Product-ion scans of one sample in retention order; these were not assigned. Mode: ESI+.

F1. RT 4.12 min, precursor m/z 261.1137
peak_mz: 261.1153, y: 100
peak_mz: 225.9762, y: 8
peak_mz: 250.1061, y: 7
peak_mz: 243.0108, y: 6
peak_mz: 209.9545, y: 5
peak_mz: 183.0006, y: 5
peak_mz: 249.9527, y: 4
peak_mz: 212.9184, y: 3

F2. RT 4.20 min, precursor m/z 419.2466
peak_mz: 103.0767, y: 100
peak_mz: 403.2374, y: 85
peak_mz: 337.3441, y: 75
peak_mz: 177.1116, y: 60
peak_mz: 386.9679, y: 58
peak_mz: 313.8905, y: 55
peak_mz: 336.1335, y: 51
peak_mz: 293.8634, y: 50
peak_mz: 191.1262, y: 44
peak_mz: 375.1990, y: 42

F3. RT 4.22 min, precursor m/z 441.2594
peak_mz: 441.2602, y: 100
peak_mz: 103.0770, y: 30
peak_mz: 133.0855, y: 21
peak_mz: 438.7510, y: 16
peak_mz: 439.2727, y: 12
peak_mz: 134.0894, y: 12
peak_mz: 117.0959, y: 10
peak_mz: 158.0928, y: 9
peak_mz: 379.1530, y: 9
peak_mz: 239.1452, y: 9

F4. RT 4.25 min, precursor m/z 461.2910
peak_mz: 103.0761, y: 100
peak_mz: 133.0877, y: 88
peak_mz: 147.1032, y: 49
peak_mz: 89.0582, y: 37
peak_mz: 117.0922, y: 30
peak_mz: 246.1467, y: 21
peak_mz: 177.1116, y: 20
peak_mz: 145.0877, y: 20
peak_mz: 102.0650, y: 18
peak_mz: 233.0672, y: 18

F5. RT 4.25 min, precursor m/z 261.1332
peak_mz: 261.1333, y: 100
peak_mz: 110.9912, y: 5
peak_mz: 259.2435, y: 4
peak_mz: 208.9830, y: 4
peak_mz: 219.0584, y: 4
peak_mz: 224.0480, y: 3
peak_mz: 111.9891, y: 3
peak_mz: 146.0842, y: 1

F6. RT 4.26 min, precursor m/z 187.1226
peak_mz: 187.1222, y: 100
peak_mz: 170.9628, y: 9

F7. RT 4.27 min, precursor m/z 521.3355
peak_mz: 521.3306, y: 100
peak_mz: 507.4990, y: 9
peak_mz: 89.0614, y: 9
peak_mz: 133.0860, y: 8
peak_mz: 177.1123, y: 8
peak_mz: 498.4910, y: 6
peak_mz: 283.1748, y: 4
peak_mz: 519.3193, y: 4
peak_mz: 485.7838, y: 4
peak_mz: 277.0940, y: 3

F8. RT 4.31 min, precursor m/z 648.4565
peak_mz: 648.4528, y: 100
peak_mz: 133.0872, y: 17
peak_mz: 117.0893, y: 14
peak_mz: 103.0759, y: 11
peak_mz: 147.1024, y: 8
peak_mz: 177.1105, y: 8
peak_mz: 89.0585, y: 5
peak_mz: 161.1184, y: 4
peak_mz: 124.0773, y: 4
peak_mz: 178.1175, y: 3

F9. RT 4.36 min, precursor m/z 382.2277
peak_mz: 382.2254, y: 100
peak_mz: 117.0906, y: 17
peak_mz: 379.7221, y: 11
peak_mz: 147.1019, y: 10
peak_mz: 231.1350, y: 10
peak_mz: 103.0761, y: 9
peak_mz: 177.1103, y: 6
peak_mz: 133.0854, y: 5
peak_mz: 104.0769, y: 5
peak_mz: 109.0748, y: 5

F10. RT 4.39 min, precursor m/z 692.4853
peak_mz: 117.0928, y: 100
peak_mz: 482.8458, y: 98
peak_mz: 103.0782, y: 85
peak_mz: 649.7554, y: 77
peak_mz: 583.3038, y: 76
peak_mz: 504.8985, y: 75
peak_mz: 688.7192, y: 74
peak_mz: 104.0767, y: 71
peak_mz: 183.0694, y: 71
peak_mz: 147.1086, y: 68

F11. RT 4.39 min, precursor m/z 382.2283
peak_mz: 382.2275, y: 100
peak_mz: 117.0906, y: 23
peak_mz: 133.0856, y: 21
peak_mz: 103.0792, y: 19
peak_mz: 147.1045, y: 17
peak_mz: 379.7195, y: 14
peak_mz: 191.1317, y: 14
peak_mz: 177.1132, y: 13
peak_mz: 140.0902, y: 13
peak_mz: 235.1509, y: 12

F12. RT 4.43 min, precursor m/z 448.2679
peak_mz: 448.2654, y: 100
peak_mz: 103.0753, y: 31
peak_mz: 177.1141, y: 16
peak_mz: 445.7609, y: 15
peak_mz: 440.1893, y: 14
peak_mz: 147.1024, y: 10
peak_mz: 133.0854, y: 10
peak_mz: 117.0918, y: 9
peak_mz: 161.1182, y: 8
peak_mz: 191.1302, y: 6

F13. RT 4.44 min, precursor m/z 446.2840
peak_mz: 103.0755, y: 100
peak_mz: 133.0858, y: 57
peak_mz: 117.0917, y: 48
peak_mz: 177.1127, y: 46
peak_mz: 147.1021, y: 36
peak_mz: 161.1180, y: 20
peak_mz: 191.1279, y: 14
peak_mz: 165.1035, y: 14
peak_mz: 209.1328, y: 14
peak_mz: 158.0994, y: 12

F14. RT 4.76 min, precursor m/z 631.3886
peak_mz: 628.8893, y: 100
peak_mz: 103.0763, y: 98
peak_mz: 147.1024, y: 88
peak_mz: 629.4161, y: 68
peak_mz: 628.3634, y: 65
peak_mz: 177.1097, y: 51
peak_mz: 133.0842, y: 51
peak_mz: 161.1185, y: 47
peak_mz: 131.1055, y: 46
peak_mz: 117.0908, y: 45

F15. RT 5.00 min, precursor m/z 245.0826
peak_mz: 187.9024, y: 100
peak_mz: 203.9159, y: 95
peak_mz: 227.9621, y: 74
peak_mz: 112.0757, y: 74
peak_mz: 203.1030, y: 64
peak_mz: 130.9991, y: 64
peak_mz: 241.1227, y: 61
peak_mz: 124.0905, y: 58
peak_mz: 175.0761, y: 50
peak_mz: 179.0782, y: 26

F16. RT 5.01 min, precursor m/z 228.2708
peak_mz: 228.2690, y: 100

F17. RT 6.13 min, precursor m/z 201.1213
peak_mz: 150.0088, y: 100
peak_mz: 192.1241, y: 52
peak_mz: 137.1321, y: 39
peak_mz: 140.9833, y: 35
peak_mz: 84.9384, y: 32
peak_mz: 113.9833, y: 32
peak_mz: 131.9977, y: 30
peak_mz: 173.0213, y: 29
peak_mz: 168.0152, y: 27
peak_mz: 193.1947, y: 26

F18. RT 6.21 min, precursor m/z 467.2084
peak_mz: 467.2076, y: 100
peak_mz: 198.9670, y: 18
peak_mz: 355.0815, y: 12
peak_mz: 311.0876, y: 11
peak_mz: 242.9562, y: 8
peak_mz: 356.0845, y: 8
peak_mz: 133.0840, y: 5
peak_mz: 312.0912, y: 4
peak_mz: 385.2960, y: 3
peak_mz: 297.0666, y: 3

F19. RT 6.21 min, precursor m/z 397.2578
peak_mz: 397.2562, y: 100
peak_mz: 101.0606, y: 16
peak_mz: 339.1909, y: 14
peak_mz: 377.3192, y: 8
peak_mz: 380.3434, y: 5

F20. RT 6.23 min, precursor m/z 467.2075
peak_mz: 467.2063, y: 100
peak_mz: 355.0771, y: 15
peak_mz: 198.9640, y: 14
peak_mz: 311.0901, y: 12
peak_mz: 242.9525, y: 7
peak_mz: 309.2751, y: 4
peak_mz: 356.0829, y: 3
peak_mz: 431.9730, y: 3
peak_mz: 367.4025, y: 3
peak_mz: 203.1300, y: 2

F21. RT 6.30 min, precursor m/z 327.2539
peak_mz: 327.2492, y: 100
peak_mz: 235.2085, y: 13
peak_mz: 217.2249, y: 8
peak_mz: 117.0924, y: 7
peak_mz: 137.1372, y: 6
peak_mz: 325.2792, y: 6
peak_mz: 123.0791, y: 6
peak_mz: 154.0325, y: 5
peak_mz: 306.2072, y: 5
peak_mz: 218.1961, y: 5

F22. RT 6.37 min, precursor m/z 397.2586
peak_mz: 397.2550, y: 100
peak_mz: 309.2805, y: 47
peak_mz: 310.2857, y: 22
peak_mz: 395.2910, y: 9
peak_mz: 363.3038, y: 9
peak_mz: 388.0352, y: 9
peak_mz: 214.1783, y: 8
peak_mz: 373.2163, y: 8
peak_mz: 167.0207, y: 8
peak_mz: 303.1111, y: 8

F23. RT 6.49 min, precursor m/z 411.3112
peak_mz: 411.3059, y: 100
peak_mz: 409.2715, y: 21
peak_mz: 409.1728, y: 13
peak_mz: 172.1129, y: 12
peak_mz: 275.8510, y: 12
peak_mz: 353.0648, y: 12
peak_mz: 393.1998, y: 12
peak_mz: 377.2842, y: 11
peak_mz: 316.1933, y: 10
peak_mz: 301.1552, y: 10

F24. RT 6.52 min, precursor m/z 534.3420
peak_mz: 531.3928, y: 100
peak_mz: 532.3950, y: 60
peak_mz: 131.0740, y: 59
peak_mz: 531.8195, y: 38
peak_mz: 253.2144, y: 28
peak_mz: 277.0936, y: 28
peak_mz: 300.1409, y: 28
peak_mz: 196.0819, y: 28
peak_mz: 134.1063, y: 24
peak_mz: 356.2307, y: 24

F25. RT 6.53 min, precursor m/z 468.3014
peak_mz: 468.3033, y: 100
peak_mz: 465.8138, y: 24
peak_mz: 465.2892, y: 21
peak_mz: 161.1269, y: 19
peak_mz: 133.0876, y: 17
peak_mz: 89.0596, y: 16
peak_mz: 415.9880, y: 16
peak_mz: 408.3756, y: 16
peak_mz: 457.3121, y: 15
peak_mz: 89.0232, y: 15

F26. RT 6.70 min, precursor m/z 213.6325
peak_mz: 202.1248, y: 100
peak_mz: 149.0116, y: 61
peak_mz: 121.1043, y: 52
peak_mz: 185.0393, y: 51
peak_mz: 174.9621, y: 44
peak_mz: 149.0340, y: 36
peak_mz: 191.8413, y: 29
peak_mz: 196.0057, y: 28
peak_mz: 167.0246, y: 25

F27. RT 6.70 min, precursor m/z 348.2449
peak_mz: 311.1823, y: 100
peak_mz: 329.2000, y: 43
peak_mz: 311.2613, y: 41
peak_mz: 112.0322, y: 35
peak_mz: 348.2420, y: 32
peak_mz: 299.7034, y: 25
peak_mz: 230.1310, y: 24
peak_mz: 182.0563, y: 22
peak_mz: 137.1301, y: 22
peak_mz: 277.0924, y: 22

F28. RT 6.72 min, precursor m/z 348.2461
peak_mz: 331.2981, y: 100
peak_mz: 97.1027, y: 78
peak_mz: 329.1989, y: 66
peak_mz: 249.1697, y: 59
peak_mz: 312.2813, y: 58
peak_mz: 320.8842, y: 47
peak_mz: 293.1837, y: 46
peak_mz: 311.1313, y: 41
peak_mz: 187.0334, y: 40
peak_mz: 227.2227, y: 40

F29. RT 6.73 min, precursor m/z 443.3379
peak_mz: 443.3369, y: 100
peak_mz: 441.3368, y: 26
peak_mz: 115.0900, y: 24
peak_mz: 308.2897, y: 14
peak_mz: 283.2617, y: 13
peak_mz: 423.6921, y: 13
peak_mz: 427.0627, y: 13
peak_mz: 284.0605, y: 12
peak_mz: 397.3542, y: 12
peak_mz: 441.4088, y: 11

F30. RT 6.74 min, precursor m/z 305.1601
peak_mz: 305.1566, y: 100
peak_mz: 285.2774, y: 11
peak_mz: 303.2600, y: 8
peak_mz: 266.9513, y: 5
peak_mz: 280.0074, y: 4

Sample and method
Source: Homo sapiens
MS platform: maXis
Study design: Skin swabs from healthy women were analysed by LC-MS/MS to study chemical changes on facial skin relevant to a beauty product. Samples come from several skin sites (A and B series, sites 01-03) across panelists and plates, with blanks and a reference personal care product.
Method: C18 reverse phase, ESI positive, maXis
Clinical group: healthy
Extract: ethanol-water 1:1
Material: facial skin swab
Dataset: Shiseido skin samples
MassIVE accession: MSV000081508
